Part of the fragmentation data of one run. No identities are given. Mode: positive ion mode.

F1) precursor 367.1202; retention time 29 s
m_z: [110.071,159.026,192.999,231.082,265.053,283.067,307.056,325.075,348.124,365.073]
I: [5,100,7,11,7,6,5,5,4,26]

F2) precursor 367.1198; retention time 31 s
m_z: [127.036,156.980,159.026,160.021,192.998,231.084,265.061,325.085,365.073,365.175]
I: [5,9,100,6,6,13,6,7,14,5]

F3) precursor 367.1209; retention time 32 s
m_z: [159.026,160.030,201.012,216.996,231.090,249.023,265.055,339.232,365.022,365.068]
I: [100,23,9,7,17,6,7,6,6,30]

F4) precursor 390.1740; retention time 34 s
m_z: [119.049,123.042,136.074,163.057,165.052,182.079,183.083,252.993,371.227,388.248]
I: [4,5,39,5,53,100,13,4,7,4]

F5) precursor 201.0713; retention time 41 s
m_z: [86.095,98.975,116.985,134.992,158.995,166.078,175.116,177.002,195.021,201.071]
I: [30,15,12,8,8,8,9,17,20,100]

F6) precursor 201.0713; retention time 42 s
m_z: [86.097,98.974,116.984,141.099,166.084,172.107,173.982,175.114,177.008,201.069]
I: [37,29,9,8,7,6,10,12,10,100]

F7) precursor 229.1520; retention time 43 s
m_z: [87.057,102.090,142.085,157.073,175.113,183.073,204.129,211.068,211.101,229.155]
I: [6,7,12,9,6,8,8,11,6,100]

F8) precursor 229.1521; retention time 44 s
m_z: [124.070,130.085,132.954,140.030,142.085,155.119,175.115,181.089,207.120,229.150]
I: [7,8,10,8,11,7,7,7,7,100]

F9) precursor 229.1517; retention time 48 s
m_z: [86.074,113.030,129.101,142.084,158.057,165.101,170.081,180.028,196.101,229.152]
I: [5,5,5,8,6,5,5,5,5,100]

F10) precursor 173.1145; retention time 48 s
m_z: [84.960,86.095,122.017,132.094,143.116,150.004,150.967,155.972,158.094,165.017]
I: [57,100,25,29,45,29,83,35,25,25]

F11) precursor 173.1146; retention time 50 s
m_z: [86.096,130.991,143.116,144.030,146.061,147.981,150.964,153.007,155.973,173.112]
I: [87,85,100,66,38,46,52,39,85,39]

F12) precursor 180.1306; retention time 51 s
m_z: [86.097,98.974,125.020,129.101,130.085,133.098,134.986,135.068,147.109,175.121]
I: [100,15,13,25,30,14,16,16,44,21]

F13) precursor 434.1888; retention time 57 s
m_z: [127.083,129.100,169.102,183.110,201.068,247.126,266.099,432.148,432.244,434.183]
I: [7,7,7,11,12,8,12,7,13,100]

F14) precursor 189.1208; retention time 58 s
m_z: [86.095,87.100,118.074,155.116,157.043,162.971,165.005,172.064,175.116,189.120]
I: [72,12,6,5,5,5,5,5,10,100]

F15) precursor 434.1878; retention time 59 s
m_z: [127.090,136.059,169.094,201.068,228.089,298.097,304.116,432.213,432.274,434.187]
I: [8,5,12,12,4,5,5,7,5,100]

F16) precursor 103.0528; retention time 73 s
m_z: [77.041,84.959,103.053]
I: [4,8,100]

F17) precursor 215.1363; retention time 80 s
m_z: [116.069,132.956,142.950,155.971,171.988,173.960,173.983,191.969,192.977,215.133]
I: [95,97,49,61,38,62,81,55,26,100]

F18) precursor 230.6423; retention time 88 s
m_z: [84.084,86.094,114.065,132.100,148.121,159.005,169.131,187.141,213.120,215.140]
I: [24,23,34,79,16,16,25,100,15,44]

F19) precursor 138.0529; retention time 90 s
m_z: [98.956,98.972,99.947,116.984,120.026,121.066,127.016,129.084,138.052]
I: [5,19,16,11,10,14,14,9,100]

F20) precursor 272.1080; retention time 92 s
m_z: [84.080,86.098,110.073,127.094,130.084,163.038,197.124,250.076,270.159,272.110]
I: [18,20,10,12,13,12,11,12,15,100]

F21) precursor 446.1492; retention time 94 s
m_z: [152.054,187.070,187.103,201.122,217.076,228.125,250.132,444.198,444.237,446.148]
I: [100,6,7,6,6,6,6,6,7,6]

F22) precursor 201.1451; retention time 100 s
m_z: [86.095,87.098,98.973,116.068,132.102,158.088,175.117,177.002,199.179,201.145]
I: [100,6,4,9,4,9,42,5,4,93]

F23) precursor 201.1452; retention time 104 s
m_z: [86.096,116.066,120.078,129.100,156.074,156.112,158.091,175.117,199.175,201.146]
I: [100,7,17,5,5,7,7,38,7,69]

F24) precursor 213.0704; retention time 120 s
m_z: [91.052,104.030,109.982,126.071,139.062,151.077,161.053,172.970,181.093,213.071]
I: [10,10,11,11,10,20,11,11,11,100]

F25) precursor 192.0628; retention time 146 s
m_z: [128.049,129.051,132.045,145.099,146.058,147.060,174.053,175.063,177.905,192.063]
I: [10,2,3,3,100,9,13,3,2,39]

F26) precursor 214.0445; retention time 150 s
m_z: [86.091,130.089,132.954,139.047,146.055,177.101,184.991,193.134,209.982,214.045]
I: [11,10,16,9,10,9,11,9,10,100]

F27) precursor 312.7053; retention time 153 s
m_z: [86.096,120.075,143.115,147.043,147.114,171.110,244.162,265.247,293.182,311.179]
I: [50,19,100,19,27,38,54,18,24,28]

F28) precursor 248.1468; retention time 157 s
m_z: [118.086,119.050,129.133,156.112,160.130,173.123,202.104,210.101,229.199,248.150]
I: [25,17,18,15,20,21,26,21,24,100]

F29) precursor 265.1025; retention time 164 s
m_z: [86.097,120.080,130.992,159.066,179.088,195.024,200.143,240.961,250.102,265.102]
I: [4,11,4,4,3,3,4,3,3,100]

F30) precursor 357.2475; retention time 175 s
m_z: [86.094,120.079,129.065,147.112,173.089,199.178,227.172,260.196,270.179,357.248]
I: [57,100,50,43,19,22,19,33,23,46]

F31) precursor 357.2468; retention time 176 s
m_z: [84.079,86.094,120.077,129.099,136.073,260.195,335.160,338.189,355.188,357.247]
I: [32,100,78,73,31,36,28,34,29,50]

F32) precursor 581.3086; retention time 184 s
m_z: [86.096,120.078,129.099,136.074,171.109,578.774,578.835,579.265,579.340,581.317]
I: [100,74,29,77,30,32,32,38,56,96]

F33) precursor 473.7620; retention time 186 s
m_z: [86.096,120.081,136.073,171.110,187.140,215.137,229.154,231.114,263.136,341.215]
I: [57,30,32,22,27,100,27,29,27,26]

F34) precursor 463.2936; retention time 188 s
m_z: [86.096,120.078,136.074,185.162,213.156,215.136,237.120,330.183,461.232,463.299]
I: [100,50,22,86,59,25,27,23,27,63]

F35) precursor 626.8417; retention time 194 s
m_z: [86.096,120.080,136.075,197.125,226.114,577.314,578.318,624.850,625.322,626.836]
I: [39,44,24,27,27,24,27,20,34,100]

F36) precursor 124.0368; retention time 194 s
m_z: [98.910,103.005,106.005,108.954,113.964,124.038]
I: [5,5,4,5,5,100]

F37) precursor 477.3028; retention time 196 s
m_z: [86.096,120.078,129.104,173.126,199.179,215.139,227.172,364.227,475.293,477.300]
I: [64,51,27,29,51,27,69,25,26,100]

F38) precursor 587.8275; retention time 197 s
m_z: [86.094,120.079,136.071,173.129,187.140,229.096,480.763,584.780,586.311,587.828]
I: [60,49,44,38,55,28,35,31,29,100]

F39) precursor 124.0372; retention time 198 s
m_z: [112.038,113.963,124.037]
I: [5,9,100]

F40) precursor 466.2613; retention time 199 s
m_z: [86.094,159.083,185.164,187.137,213.157,284.193,462.249,463.808,464.257,466.263]
I: [28,24,39,18,40,29,23,25,27,100]

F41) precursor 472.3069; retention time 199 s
m_z: [86.096,136.073,147.108,169.128,228.133,229.115,244.105,263.139,341.220,470.262]
I: [100,46,31,22,43,27,21,44,30,31]

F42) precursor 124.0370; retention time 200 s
m_z: [81.061,84.956,96.040,99.938,110.018,124.035]
I: [6,4,5,5,5,100]

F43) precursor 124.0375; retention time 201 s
m_z: [79.053,82.063,84.957,90.945,99.946,113.963,115.941,117.957,124.038]
I: [6,5,6,5,5,11,6,4,100]

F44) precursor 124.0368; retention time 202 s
m_z: [80.048,84.957,109.946,122.023,124.036]
I: [11,10,7,10,100]

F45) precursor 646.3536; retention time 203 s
m_z: [86.095,120.080,129.101,136.073,185.163,213.158,215.136,643.326,643.374,646.354]
I: [21,30,23,28,14,19,22,14,28,100]

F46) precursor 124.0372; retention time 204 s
m_z: [80.047,109.053,116.945,124.037]
I: [5,11,5,100]

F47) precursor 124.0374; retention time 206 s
m_z: [78.033,95.085,108.054,110.939,113.960,124.038]
I: [8,5,4,5,11,100]

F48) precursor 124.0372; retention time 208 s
m_z: [78.034,99.944,113.960,117.143,124.038]
I: [4,3,10,6,100]

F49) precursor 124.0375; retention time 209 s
m_z: [80.048,81.936,84.948,106.028,107.062,121.017,124.037]
I: [11,7,7,4,5,7,100]

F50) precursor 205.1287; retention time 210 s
m_z: [81.068,87.051,116.969,116.987,151.973,158.971,160.072,179.102,192.040,205.128]
I: [17,15,12,11,10,12,13,10,11,100]

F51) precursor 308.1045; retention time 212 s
m_z: [117.074,130.062,131.073,135.114,139.114,153.132,268.074,275.174,292.194,308.103]
I: [7,100,9,8,7,8,6,6,6,25]

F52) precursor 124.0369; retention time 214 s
m_z: [80.048,84.957,113.960,116.937,124.036]
I: [15,9,13,7,100]

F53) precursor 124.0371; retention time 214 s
m_z: [112.014,113.962,115.942,124.038]
I: [5,23,6,100]

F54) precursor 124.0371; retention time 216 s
m_z: [78.032,112.016,113.962,124.038]
I: [8,5,9,100]

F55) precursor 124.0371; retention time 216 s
m_z: [83.060,113.022,124.037]
I: [8,8,100]

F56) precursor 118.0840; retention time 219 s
m_z: [94.936,98.016,100.970,108.031,111.982,118.083]
I: [8,11,10,14,18,100]

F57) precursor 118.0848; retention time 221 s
m_z: [89.960,118.086]
I: [12,100]

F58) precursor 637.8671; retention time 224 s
m_z: [86.096,136.072,167.091,199.182,227.174,255.068,326.241,635.682,636.306,637.868]
I: [16,37,14,30,46,14,21,15,15,100]

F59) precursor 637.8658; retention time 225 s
m_z: [86.094,120.082,136.071,188.976,220.113,227.172,425.313,630.802,636.323,637.868]
I: [82,40,41,27,31,70,29,30,61,100]

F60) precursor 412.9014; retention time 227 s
m_z: [86.095,110.070,112.088,175.116,199.176,201.122,249.100,270.021,411.217,412.896]
I: [100,26,14,19,45,51,31,14,15,49]

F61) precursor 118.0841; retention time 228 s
m_z: [98.017,118.086]
I: [7,100]

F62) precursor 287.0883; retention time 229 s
m_z: [107.047,123.045,134.030,139.042,165.057,167.036,242.128,271.054,285.075,287.085]
I: [35,31,16,15,16,26,15,16,53,100]

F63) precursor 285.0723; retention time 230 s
m_z: [123.040,173.179,179.134,225.059,229.084,242.056,253.052,270.051,271.057,285.074]
I: [4,3,2,2,4,7,3,12,2,100]

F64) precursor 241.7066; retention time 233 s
m_z: [136.025,157.067,158.995,162.003,168.136,169.098,183.118,221.062,224.122,233.197]
I: [84,79,76,82,95,79,87,100,95,84]

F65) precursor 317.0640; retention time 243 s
m_z: [181.112,193.061,203.134,209.080,252.081,272.120,274.052,302.035,315.040,317.060]
I: [18,11,13,11,11,11,24,20,11,100]

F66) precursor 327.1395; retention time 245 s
m_z: [82.066,129.068,213.068,287.117,290.242,305.116,308.251,325.155,325.187,327.136]
I: [9,11,23,14,9,9,34,9,13,100]

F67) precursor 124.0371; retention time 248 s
m_z: [80.049,124.038]
I: [10,100]

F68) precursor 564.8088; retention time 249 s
m_z: [86.096,120.078,136.073,147.110,177.100,233.164,261.154,294.177,351.167,564.807]
I: [10,70,5,12,14,30,22,7,6,100]

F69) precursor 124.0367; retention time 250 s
m_z: [80.050,83.054,121.032,124.038]
I: [4,6,8,100]

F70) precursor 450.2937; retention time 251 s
m_z: [109.097,112.085,140.068,156.073,197.129,201.118,331.146,406.310,448.281,450.296]
I: [12,18,14,12,13,12,17,14,35,100]

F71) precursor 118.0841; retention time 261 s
m_z: [103.874,103.948,107.037,115.022,118.084]
I: [10,5,12,11,100]

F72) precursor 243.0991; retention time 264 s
m_z: [81.033,105.067,107.047,123.041,131.002,131.049,133.063,149.055,172.060,243.097]
I: [8,10,39,90,8,13,90,12,9,100]

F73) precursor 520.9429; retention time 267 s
m_z: [86.097,110.072,120.080,131.082,215.147,302.161,339.697,395.102,432.257,510.185]
I: [100,41,80,41,37,25,24,29,52,35]

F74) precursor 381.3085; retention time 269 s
m_z: [89.105,172.074,202.113,216.133,299.058,361.236,375.822,379.176,379.238,381.313]
I: [21,20,19,22,20,17,16,19,17,100]

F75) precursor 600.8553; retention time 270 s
m_z: [86.096,136.072,147.109,187.070,244.092,329.180,357.180,547.321,599.329,600.852]
I: [9,11,9,14,10,12,12,14,10,100]

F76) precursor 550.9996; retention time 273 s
m_z: [86.094,110.070,131.078,157.132,159.070,272.166,445.203,498.278,549.403,551.000]
I: [90,34,100,27,32,39,29,26,27,64]

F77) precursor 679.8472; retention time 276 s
m_z: [86.098,110.068,120.079,129.101,136.075,229.150,250.100,379.206,624.317,679.849]
I: [34,23,35,31,32,24,24,30,26,100]

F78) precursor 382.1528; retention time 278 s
m_z: [165.019,167.024,182.047,183.044,194.047,195.049,250.110,251.115,380.235,382.154]
I: [3,3,52,4,27,2,74,9,3,100]

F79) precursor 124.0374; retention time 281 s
m_z: [113.960,124.036]
I: [3,100]

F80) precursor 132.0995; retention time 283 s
m_z: [86.096,97.021,113.964,115.063,116.067,116.859,120.021,132.099]
I: [62,10,11,7,7,3,12,100]

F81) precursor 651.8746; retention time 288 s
m_z: [120.079,173.125,201.125,282.181,316.143,371.209,649.089,649.323,650.079,651.877]
I: [34,100,36,31,40,30,34,30,28,69]

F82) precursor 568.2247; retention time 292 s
m_z: [393.206,411.219,412.223,429.231,447.240,509.190,527.199,528.196,545.208,546.208]
I: [26,53,15,35,24,12,75,17,100,22]

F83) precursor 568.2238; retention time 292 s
m_z: [393.212,411.220,429.229,430.231,447.243,509.184,527.198,528.201,545.205,546.211]
I: [32,55,29,11,31,14,76,20,100,19]

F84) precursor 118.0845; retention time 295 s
m_z: [105.855,106.132,108.503,118.084]
I: [11,9,8,100]

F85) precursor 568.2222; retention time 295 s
m_z: [86.095,393.209,411.216,429.232,447.240,487.300,527.191,528.205,545.201,547.209]
I: [22,51,22,54,44,43,90,23,100,25]

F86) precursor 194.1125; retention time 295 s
m_z: [98.986,101.947,120.077,123.111,135.041,153.980,194.113]
I: [11,9,15,8,19,12,100]

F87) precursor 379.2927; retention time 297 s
m_z: [125.059,194.109,200.054,255.178,260.198,334.281,345.256,361.276,362.267,379.296]
I: [4,5,4,4,4,4,4,7,10,100]

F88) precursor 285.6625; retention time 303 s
m_z: [206.113,215.116,224.122,233.129,242.132,251.139,260.143,263.145,272.150,274.157]
I: [28,27,100,63,52,31,33,26,42,16]

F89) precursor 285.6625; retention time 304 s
m_z: [206.114,215.116,224.124,233.129,242.134,251.142,260.144,269.102,272.154,274.153]
I: [66,46,100,67,89,31,42,27,66,74]

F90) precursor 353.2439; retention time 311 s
m_z: [145.099,183.114,185.126,245.152,271.169,297.182,317.229,330.689,335.238,353.241]
I: [29,19,21,51,33,26,33,23,47,100]

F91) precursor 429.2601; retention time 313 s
m_z: [86.096,177.127,239.157,307.085,340.220,378.681,410.210,427.247,427.285,429.260]
I: [7,6,7,6,5,5,8,11,10,100]

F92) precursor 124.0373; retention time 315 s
m_z: [78.031,80.050,90.953,97.022,113.963,124.038]
I: [5,5,9,7,8,100]

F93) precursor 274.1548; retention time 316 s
m_z: [196.095,215.119,224.123,233.130,245.146,255.092,260.155,263.151,272.152,274.157]
I: [20,24,100,51,25,18,20,57,27,28]

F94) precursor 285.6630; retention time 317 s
m_z: [206.112,215.118,224.121,225.126,233.127,242.130,254.145,260.144,263.150,272.153]
I: [15,57,100,17,60,28,21,11,41,48]

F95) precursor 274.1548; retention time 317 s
m_z: [139.076,196.099,200.119,201.057,215.120,224.122,233.127,251.138,263.146,272.157]
I: [33,33,55,31,56,100,79,46,50,48]

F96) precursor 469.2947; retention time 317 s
m_z: [355.261,429.231,430.238,437.272,437.772,446.279,446.780,447.241,457.788,465.254]
I: [23,34,13,38,14,100,36,68,15,11]

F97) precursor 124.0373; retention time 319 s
m_z: [90.946,124.038]
I: [5,100]

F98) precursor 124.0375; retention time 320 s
m_z: [89.020,124.037]
I: [5,100]

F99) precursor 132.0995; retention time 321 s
m_z: [85.046,86.097,113.960,118.031,132.100]
I: [5,100,10,11,50]

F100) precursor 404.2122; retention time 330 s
m_z: [167.104,219.018,231.012,237.028,281.086,353.243,355.252,371.258,388.258,404.214]
I: [13,25,24,14,16,16,16,26,22,100]

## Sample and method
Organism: Mus musculus
Mass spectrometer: maXis
Run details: time: 11 months; method: reverse phase C18, ESI positive, maXis Impact HD; strain: C57Bl/6; antibiotics: none; genotype: wild type; health: NASH,lean, adenomas; treatment: normal chow diet; material: feces; extract: ethanol-water (9:1)
Data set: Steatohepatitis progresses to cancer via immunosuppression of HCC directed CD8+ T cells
